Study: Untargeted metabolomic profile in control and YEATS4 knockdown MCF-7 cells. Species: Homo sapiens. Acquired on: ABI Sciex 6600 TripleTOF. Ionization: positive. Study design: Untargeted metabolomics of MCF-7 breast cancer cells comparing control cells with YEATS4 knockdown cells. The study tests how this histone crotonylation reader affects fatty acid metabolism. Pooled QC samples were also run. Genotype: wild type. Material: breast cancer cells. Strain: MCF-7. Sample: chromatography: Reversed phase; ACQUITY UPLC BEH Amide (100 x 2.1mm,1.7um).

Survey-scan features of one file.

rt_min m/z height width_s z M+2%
9.00 95.063 1.9e3 76 - -
9.17 503.338 1.5e3 8 - -
9.18 252.173 3.8e3 12 - -
9.23 159.001 1.3e3 73 - -
9.29 93.047 2.7e3 79 - -
9.35 188.182 1.9e3 55 - -
9.40 359.138 1.3e3 57 - -
9.41 178.064 2.2e3 38 - -
9.41 252.179 1.8e3 21 - -
9.48 122.085 1.4e3 81 - -
9.51 301.152 1.5e3 66 1 -
9.54 208.177 5.7e3 7 1 -
9.54 237.205 3.7e3 7 - -
9.54 708.540 3.1e3 6 1 15
9.54 680.507 1.7e3 6 1 14
9.55 169.139 3.9e3 18 - -
9.55 663.480 2.5e3 5 1 10
9.55 537.416 1.8e3 5 1 10
9.55 560.493 1.7e3 5 1 14
9.55 532.460 1.6e3 5 - -
9.55 515.432 1.3e3 6 1 -
9.56 647.486 1.4e3 7 1 18
9.59 353.949 1.8e3 43 - -
9.61 137.111 1.2e3 59 - -
9.64 268.113 1.7e3 2 - -
9.73 130.054 2.8e3 28 - -
9.73 147.082 1.6e3 19 - -
9.99 228.204 1.5e3 23 - -
10.07 513.965 1.2e3 37 - -
10.35 239.098 1.6e3 38 - -
10.76 81.047 1.3e3 19 - -
10.79 511.494 2.0e3 1 - -
10.98 664.484 1.2e3 62 - -
11.11 124.090 5.4e3 3 - -
11.11 98.074 1.2e3 3 - -
11.11 81.047 1.6e3 4 - -
11.28 685.231 1.3e3 86 - -
